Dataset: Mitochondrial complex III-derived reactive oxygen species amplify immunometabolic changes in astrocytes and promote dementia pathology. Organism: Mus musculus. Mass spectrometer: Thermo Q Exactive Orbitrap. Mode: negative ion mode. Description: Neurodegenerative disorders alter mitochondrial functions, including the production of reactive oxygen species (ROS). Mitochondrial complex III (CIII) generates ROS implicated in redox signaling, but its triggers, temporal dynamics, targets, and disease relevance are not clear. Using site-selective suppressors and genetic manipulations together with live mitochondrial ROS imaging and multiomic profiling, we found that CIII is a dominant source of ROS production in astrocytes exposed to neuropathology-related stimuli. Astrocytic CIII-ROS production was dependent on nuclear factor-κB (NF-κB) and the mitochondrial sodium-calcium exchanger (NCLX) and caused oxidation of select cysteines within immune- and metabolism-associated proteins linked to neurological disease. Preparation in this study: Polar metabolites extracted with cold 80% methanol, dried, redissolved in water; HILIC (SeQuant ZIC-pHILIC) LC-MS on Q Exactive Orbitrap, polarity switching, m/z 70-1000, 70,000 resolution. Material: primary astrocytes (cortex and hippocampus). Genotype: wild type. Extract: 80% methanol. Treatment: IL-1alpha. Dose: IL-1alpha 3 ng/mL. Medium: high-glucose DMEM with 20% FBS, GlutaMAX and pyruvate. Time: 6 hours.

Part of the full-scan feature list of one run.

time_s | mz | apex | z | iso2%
608 | 239.077 | 5.5e6 | 1 | -
608 | 242.051 | 5.1e6 | - | -
608 | 143.035 | 4.7e6 | - | -
608 | 71.014 | 2.8e6 | 1 | -
608 | 131.035 | 2.1e6 | 1 | 2
608 | 547.168 | 1.8e6 | 1 | -
608 | 268.103 | 1.6e6 | - | -
608 | 149.045 | 1.4e6 | 1 | -
608 | 155.002 | 1.3e6 | - | -
608 | 287.052 | 8.6e5 | 1 | -
608 | 72.009 | 8.3e5 | - | -
608 | 85.029 | 6.6e5 | - | -
608 | 165.040 | 6.5e5 | - | -
608 | 155.059 | 5.6e5 | 1 | 16
608 | 236.065 | 5.2e5 | 1 | -
608 | 546.171 | 4.6e5 | - | -
608 | 331.112 | 4.2e5 | - | -
608 | 95.014 | 3.9e5 | - | -
608 | 259.091 | 3.9e5 | - | -
609 | 125.024 | 7.3e5 | - | -
609 | 225.061 | 3.8e5 | - | -
611 | 277.033 | 7.3e5 | - | -
612 | 88.040 | 1.8e7 | 1 | -
612 | 89.024 | 9.9e6 | - | -
613 | 179.056 | 3.0e7 | - | -
613 | 116.072 | 8.3e5 | - | -
613 | 116.928 | 6.8e5 | - | -
613 | 125.024 | 6.3e5 | - | -
613 | 320.092 | 4.3e5 | - | -
613 | 194.049 | 4.1e5 | - | -
613 | 243.055 | 3.8e5 | - | -
613 | 137.986 | 3.8e5 | - | -
614 | 288.075 | 1.4e7 | 1 | 4
614 | 167.021 | 1.0e7 | 1 | 1
614 | 108.012 | 9.1e6 | 1 | 3
614 | 221.066 | 1.9e6 | 1 | -
614 | 124.040 | 9.7e5 | 1 | -
614 | 130.087 | 8.3e5 | - | -
614 | 190.015 | 7.0e5 | - | -
614 | 127.015 | 5.2e5 | - | -
615 | 335.049 | 4.4e5 | - | -
615 | 239.014 | 3.8e5 | - | -
619 | 134.894 | 1.7e6 | - | -
619 | 98.967 | 1.5e6 | - | -
619 | 347.074 | 5.0e5 | 1 | 37
619 | 136.891 | 4.9e5 | - | -
620 | 215.033 | 1.7e8 | 1 | 33
620 | 208.934 | 6.7e6 | - | -
620 | 96.970 | 6.0e6 | - | -
620 | 210.932 | 2.5e6 | - | -
620 | 319.006 | 2.1e6 | 1 | 33
620 | 92.928 | 1.4e6 | - | -
620 | 201.935 | 1.3e6 | - | -
620 | 94.925 | 1.0e6 | - | -
620 | 203.932 | 9.6e5 | - | -
620 | 283.029 | 7.8e5 | - | -
620 | 209.934 | 6.7e5 | - | -
620 | 318.009 | 5.1e5 | - | -
620 | 183.963 | 4.0e5 | - | -
621 | 152.936 | 6.7e5 | - | -
621 | 142.973 | 4.0e5 | - | -
623 | 94.990 | 8.1e5 | - | -
623 | 140.976 | 4.0e5 | - | -
625 | 127.051 | 3.9e6 | - | -
625 | 108.012 | 1.6e6 | - | -
626 | 112.999 | 2.2e6 | 1 | -
626 | 197.022 | 7.6e5 | 1 | 37
627 | 72.943 | 2.5e6 | - | -
629 | 130.889 | 1.8e7 | 1 | -
629 | 280.103 | 3.6e6 | 1 | 2
629 | 249.022 | 3.1e6 | 1 | 10
629 | 70.946 | 1.7e6 | - | -
629 | 94.990 | 1.3e6 | - | -
629 | 378.097 | 1.3e6 | 1 | -
629 | 125.007 | 1.2e6 | - | -
629 | 142.973 | 1.1e6 | - | -
629 | 140.976 | 1.0e6 | - | -
629 | 152.936 | 1.0e6 | 1 | 73
629 | 88.004 | 9.7e5 | - | -
629 | 250.093 | 8.2e5 | 1 | -
629 | 74.940 | 6.1e5 | - | -
629 | 193.979 | 5.7e5 | - | -
629 | 217.930 | 4.0e5 | - | -
630 | 145.062 | 4.0e8 | 1 | 1
630 | 124.007 | 1.6e8 | 1 | 4
630 | 181.038 | 1.0e7 | 1 | 35
630 | 128.035 | 9.9e6 | - | -
630 | 154.062 | 4.3e6 | - | -
630 | 72.943 | 2.0e6 | - | -
630 | 82.954 | 1.0e6 | - | -
630 | 79.957 | 9.3e5 | - | -
630 | 125.004 | 6.5e5 | - | -
630 | 160.061 | 6.3e5 | - | -
630 | 101.072 | 4.1e5 | - | -
631 | 288.120 | 8.4e6 | 1 | 2
631 | 176.056 | 4.2e6 | 1 | 1
631 | 146.059 | 3.1e6 | 1 | 5
631 | 238.984 | 2.1e6 | 1 | 74
631 | 125.035 | 8.9e5 | 1 | -
631 | 109.041 | 7.7e5 | - | -
631 | 195.976 | 7.5e5 | - | -
631 | 158.046 | 6.9e5 | - | -
631 | 96.987 | 6.7e5 | - | -
631 | 112.985 | 5.7e5 | - | -
631 | 396.005 | 4.5e5 | - | -
631 | 197.973 | 4.1e5 | - | -
631 | 89.969 | 4.0e5 | - | -
632 | 127.051 | 1.4e7 | 1 | -
632 | 308.098 | 1.2e7 | 1 | 2
632 | 271.004 | 1.6e6 | 1 | 9
632 | 117.019 | 1.0e6 | - | -
632 | 344.075 | 4.8e5 | - | -
632 | 331.071 | 4.1e5 | - | -
633 | 145.062 | 3.7e8 | 1 | 1
634 | 80.917 | 1.7e6 | - | -
634 | 78.919 | 1.6e6 | - | -
634 | 181.966 | 1.1e6 | - | -
634 | 275.054 | 6.4e5 | 1 | 35
634 | 254.938 | 6.0e5 | - | -
634 | 224.988 | 5.9e5 | - | -
634 | 226.986 | 5.8e5 | - | -
634 | 87.972 | 5.4e5 | - | -
634 | 234.931 | 4.4e5 | - | -
636 | 128.892 | 1.6e7 | 1 | 109
636 | 162.839 | 5.6e5 | - | -
636 | 160.842 | 5.0e5 | - | -
636 | 197.808 | 3.9e5 | - | -
636 | 145.014 | 3.7e5 | - | -
637 | 132.886 | 7.3e6 | 1 | 16
637 | 330.918 | 2.0e6 | - | -
637 | 198.954 | 1.5e6 | - | -
637 | 252.941 | 1.4e6 | - | -
637 | 312.908 | 1.2e6 | 1 | -
637 | 332.915 | 7.9e5 | - | -
637 | 258.920 | 6.5e5 | - | -
637 | 276.931 | 5.1e5 | - | -
637 | 329.922 | 4.8e5 | - | -
637 | 251.945 | 3.9e5 | - | -
637 | 316.114 | 3.9e5 | 1 | -
640 | 131.046 | 1.3e6 | - | -
645 | 131.046 | 3.5e6 | - | -
645 | 119.035 | 6.9e5 | - | -
648 | 160.842 | 1.6e6 | - | -
648 | 162.839 | 1.5e6 | 1 | 18
648 | 197.808 | 1.3e6 | - | -
648 | 195.811 | 9.9e5 | - | -
648 | 199.805 | 6.4e5 | - | -
649 | 104.035 | 1.8e7 | - | -
649 | 195.051 | 1.5e7 | 1 | -
649 | 225.099 | 2.4e6 | 1 | -
649 | 161.057 | 2.3e6 | 1 | -
649 | 74.025 | 1.1e6 | - | -
649 | 174.947 | 1.0e6 | - | -
649 | 698.078 | 1.0e6 | 1 | 33
649 | 162.842 | 1.0e6 | - | -
649 | 540.053 | 6.8e5 | - | -
649 | 190.892 | 5.7e5 | 1 | 82
649 | 576.030 | 5.2e5 | 1 | 30
649 | 331.918 | 5.2e5 | - | -
649 | 314.905 | 4.6e5 | - | -
649 | 264.108 | 4.2e5 | - | -
649 | 166.835 | 4.0e5 | - | -
650 | 94.925 | 2.4e6 | - | -
650 | 132.946 | 2.0e6 | - | -
650 | 84.951 | 7.5e5 | - | -
650 | 134.943 | 5.8e5 | - | -
650 | 116.046 | 4.0e5 | - | -
650 | 96.922 | 3.7e5 | - | -
652 | 92.928 | 2.8e6 | - | -
652 | 164.839 | 1.0e6 | - | -
653 | 104.035 | 1.2e8 | 1 | 1
653 | 214.048 | 2.6e7 | 1 | 1
653 | 307.114 | 2.2e7 | 1 | 2
653 | 208.934 | 1.7e7 | - | -
653 | 96.970 | 1.2e7 | 1 | 31
653 | 154.062 | 8.4e6 | 1 | -
653 | 210.931 | 7.1e6 | - | -
653 | 118.051 | 4.7e6 | - | -
653 | 105.038 | 4.3e6 | 1 | -
653 | 74.025 | 3.4e6 | 1 | -
653 | 134.895 | 3.0e6 | - | -
653 | 165.040 | 2.7e6 | 1 | -
653 | 343.091 | 2.6e6 | 1 | 34
653 | 140.012 | 2.2e6 | - | -
653 | 160.061 | 2.1e6 | 1 | -
653 | 187.072 | 1.8e6 | 1 | -
653 | 272.007 | 1.6e6 | 1 | 30
653 | 112.999 | 1.3e6 | - | -
653 | 146.046 | 1.3e6 | - | -
653 | 197.958 | 1.0e6 | 1 | 67
653 | 127.051 | 9.8e5 | - | -
653 | 307.971 | 9.1e5 | 1 | 72
653 | 282.065 | 7.7e5 | - | -
653 | 250.093 | 6.6e5 | - | -
653 | 127.015 | 6.5e5 | - | -
653 | 429.104 | 4.7e5 | - | -
653 | 148.061 | 4.6e5 | - | -
653 | 318.041 | 4.6e5 | - | -
653 | 299.024 | 4.4e5 | - | -
653 | 215.010 | 3.9e5 | 1 | -
653 | 152.872 | 3.7e5 | - | -
655 | 209.934 | 1.6e6 | 1 | 36
655 | 72.009 | 1.6e6 | - | -
655 | 88.004 | 1.0e6 | - | -
655 | 136.891 | 9.5e5 | - | -
655 | 286.912 | 7.9e5 | - | -
655 | 98.949 | 6.7e5 | - | -
655 | 172.958 | 5.9e5 | - | -
655 | 212.928 | 4.5e5 | - | -
655 | 288.908 | 3.9e5 | - | -
656 | 270.065 | 4.8e6 | 1 | 4
656 | 377.085 | 2.7e6 | 1 | 34
656 | 376.101 | 1.7e6 | 1 | -
656 | 305.044 | 8.4e5 | - | -
656 | 150.023 | 8.0e5 | 1 | -
656 | 161.994 | 4.9e5 | - | -
658 | 142.009 | 7.1e5 | - | -
659 | 82.954 | 2.6e6 | - | -
659 | 74.025 | 2.0e6 | - | -
659 | 84.951 | 9.5e5 | - | -
661 | 174.088 | 5.4e6 | 1 | -
661 | 131.082 | 1.6e6 | 1 | -
661 | 266.088 | 1.6e6 | 1 | -
661 | 236.077 | 1.5e6 | 1 | -
661 | 217.063 | 1.3e6 | 1 | -
661 | 210.065 | 7.6e5 | 1 | 34
661 | 116.035 | 7.4e5 | - | -
661 | 88.040 | 7.3e5 | - | -
661 | 176.981 | 5.9e5 | - | -
661 | 272.054 | 3.9e5 | - | -
662 | 168.043 | 4.9e6 | - | -
662 | 130.957 | 9.0e5 | - | -
662 | 132.954 | 3.9e5 | - | -
664 | 134.895 | 1.7e6 | - | -
665 | 249.055 | 6.3e5 | - | -
667 | 218.035 | 6.9e6 | 1 | 33
669 | 228.064 | 3.7e5 | - | -
670 | 242.080 | 1.4e7 | 1 | 1
670 | 168.043 | 1.2e7 | 1 | -
670 | 274.104 | 6.0e5 | 1 | -
670 | 217.083 | 4.3e5 | 1 | -
673 | 134.895 | 1.4e6 | - | -
673 | 124.040 | 8.7e5 | - | -
673 | 118.051 | 8.1e5 | - | -
673 | 489.142 | 7.5e5 | 1 | -
673 | 122.025 | 5.7e5 | - | -
673 | 130.087 | 5.0e5 | - | -
673 | 115.040 | 3.9e5 | - | -
674 | 89.024 | 2.1e6 | - | -
674 | 141.017 | 1.5e6 | - | -
674 | 127.015 | 6.6e5 | - | -
674 | 272.089 | 5.4e5 | 1 | -
674 | 154.027 | 4.3e5 | - | -
675 | 306.076 | 9.9e7 | 1 | 4
675 | 390.038 | 9.3e5 | 1 | 40
675 | 101.024 | 5.7e5 | - | -
675 | 796.226 | 4.8e5 | 1 | 15
676 | 613.160 | 1.4e6 | 1 | -
680 | 635.141 | 3.8e5 | 1 | -
681 | 304.115 | 4.9e6 | 1 | 2
681 | 328.058 | 8.9e5 | 1 | -
681 | 324.093 | 5.7e5 | 1 | 17
682 | 88.040 | 5.5e5 | - | -
683 | 160.061 | 6.7e5 | - | -
683 | 146.038 | 3.7e5 | - | -
684 | 247.093 | 4.1e6 | 1 | 1
684 | 88.004 | 9.1e5 | 1 | -
684 | 118.051 | 7.4e5 | - | -
684 | 122.025 | 5.2e5 | - | -
684 | 82.954 | 4.0e5 | - | -
687 | 124.007 | 5.5e5 | - | -
687 | 204.004 | 5.3e5 | - | -
688 | 146.046 | 1.3e8 | 1 | 1
688 | 127.015 | 5.8e5 | - | -
688 | 315.068 | 5.2e5 | 1 | -
688 | 147.043 | 5.0e5 | - | -
690 | 128.035 | 1.2e7 | 1 | 1
690 | 102.056 | 2.8e6 | 1 | -
690 | 315.081 | 1.0e6 | 1 | -
690 | 308.098 | 9.7e5 | 1 | -
690 | 146.040 | 7.7e5 | - | -
692 | 286.060 | 4.0e7 | 1 | 4
692 | 166.018 | 2.8e6 | 1 | 4
692 | 196.028 | 1.7e6 | 1 | 5
692 | 593.143 | 1.1e6 | 1 | -
692 | 245.971 | 4.2e5 | - | -
694 | 160.061 | 2.7e7 | 1 | 1
694 | 155.002 | 1.4e6 | 1 | -
698 | 119.035 | 2.7e6 | - | -
698 | 218.067 | 7.2e5 | - | -
698 | 116.072 | 5.7e5 | - | -
699 | 142.051 | 1.4e6 | 1 | -
699 | 88.040 | 1.1e6 | - | -
699 | 101.024 | 7.5e5 | 1 | -
699 | 122.025 | 5.1e5 | - | -
700 | 132.030 | 6.0e7 | 1 | 1
700 | 115.004 | 7.5e5 | 1 | -
700 | 231.062 | 7.0e5 | 1 | -
700 | 114.019 | 6.5e5 | 1 | -
701 | 287.050 | 7.0e5 | - | -
704 | 110.985 | 9.9e5 | - | -
706 | 188.056 | 1.5e6 | 1 | -
706 | 194.906 | 1.1e6 | - | -
706 | 261.072 | 8.4e5 | 1 | -
706 | 165.019 | 3.8e5 | - | -
709 | 121.029 | 3.9e5 | - | -
710 | 273.038 | 1.4e7 | 1 | 2
711 | 88.004 | 7.6e5 | - | -
712 | 162.041 | 1.1e7 | 1 | 1
712 | 144.030 | 4.0e6 | 1 | -
712 | 161.045 | 2.4e6 | 1 | 22
712 | 266.014 | 8.2e5 | - | -
712 | 208.934 | 6.7e5 | - | -
712 | 116.928 | 5.7e5 | - | -
712 | 349.093 | 3.7e5 | - | -
714 | 201.025 | 3.1e6 | 1 | 15
714 | 119.035 | 2.7e6 | - | -
714 | 216.036 | 2.2e6 | 1 | -
714 | 141.017 | 1.9e6 | - | -
714 | 155.002 | 1.4e6 | - | -
714 | 350.089 | 1.2e6 | 1 | -
715 | 124.040 | 9.3e5 | - | -
715 | 122.025 | 5.0e5 | - | -
716 | 239.077 | 2.9e7 | 1 | 2
716 | 179.056 | 2.1e7 | 1 | 1
716 | 200.056 | 2.1e6 | 1 | -
716 | 225.061 | 6.2e5 | 1 | -
716 | 308.098 | 5.4e5 | 1 | -
716 | 278.981 | 4.7e5 | 1 | -
717 | 215.033 | 3.4e7 | - | -
717 | 217.029 | 1.2e7 | 1 | 1
717 | 140.012 | 7.1e6 | - | -
717 | 367.105 | 2.0e6 | 1 | 3
717 | 203.067 | 6.9e5 | 1 | -
717 | 275.125 | 4.9e5 | 1 | -
718 | 258.038 | 8.1e5 | 1 | -
718 | 366.108 | 5.0e5 | - | -
718 | 320.075 | 4.8e5 | 1 | -
720 | 171.006 | 9.2e6 | 1 | 1
720 | 196.072 | 7.6e5 | 1 | -
721 | 174.040 | 2.4e7 | 1 | 1
721 | 233.078 | 8.0e5 | 1 | -
721 | 248.983 | 6.6e5 | - | -
721 | 290.099 | 6.2e5 | 1 | -
721 | 283.029 | 5.9e5 | 1 | -
721 | 218.067 | 4.8e5 | 1 | -
721 | 361.007 | 4.8e5 | 1 | -
725 | 174.040 | 2.5e7 | 1 | -
725 | 130.051 | 7.2e5 | 1 | -
726 | 468.129 | 9.2e5 | 1 | -
726 | 78.959 | 7.3e5 | - | -
726 | 221.060 | 6.5e5 | 1 | 5
727 | 210.028 | 7.1e6 | 1 | 1
727 | 426.022 | 2.5e6 | 1 | 2
727 | 131.035 | 1.2e6 | 1 | -
727 | 192.018 | 7.3e5 | - | -
727 | 421.064 | 5.5e5 | 1 | -
727 | 177.040 | 4.1e5 | - | -
728 | 613.139 | 2.4e6 | 1 | 6
728 | 161.045 | 1.9e6 | - | -
730 | 119.035 | 2.7e6 | - | -
731 | 168.991 | 2.6e6 | - | -
732 | 324.945 | 4.2e5 | - | -
733 | 246.968 | 9.2e5 | - | -
733 | 115.040 | 5.3e5 | - | -
733 | 628.056 | 4.4e5 | 1 | -
735 | 606.074 | 1.9e7 | 1 | 5
735 | 338.988 | 4.2e6 | 1 | 2
735 | 302.533 | 1.6e6 | 2 | -
735 | 155.002 | 1.3e6 | 1 | -
735 | 360.016 | 7.9e5 | - | -
735 | 147.030 | 7.7e5 | - | -
735 | 333.059 | 5.8e5 | 1 | -
735 | 268.916 | 5.2e5 | - | -
735 | 326.934 | 4.9e5 | - | -
736 | 96.969 | 2.1e7 | - | -
736 | 266.967 | 7.9e6 | - | -
736 | 168.990 | 7.1e6 | 1 | -
736 | 364.944 | 1.5e6 | - | -
736 | 78.959 | 1.5e6 | - | -
737 | 159.030 | 4.5e6 | 1 | -
737 | 402.994 | 1.8e6 | - | -
737 | 229.011 | 6.6e5 | - | -
737 | 326.988 | 4.9e5 | - | -
737 | 260.023 | 3.7e5 | - | -
738 | 117.019 | 6.0e6 | - | -
738 | 98.974 | 2.1e6 | - | -
739 | 147.030 | 3.4e6 | 1 | -
739 | 194.954 | 3.0e6 | - | -
739 | 191.020 | 2.0e6 | 1 | -
739 | 129.019 | 1.0e6 | - | -
739 | 184.986 | 4.9e5 | - | -
739 | 237.988 | 4.3e5 | - | -
741 | 96.965 | 9.7e5 | - | -
742 | 88.004 | 8.9e5 | - | -
742 | 97.974 | 7.3e5 | - | -
742 | 510.844 | 5.8e5 | - | -
743 | 194.946 | 6.8e8 | 1 | 2
743 | 96.969 | 3.5e8 | 1 | 1
743 | 176.936 | 2.7e8 | 1 | 1
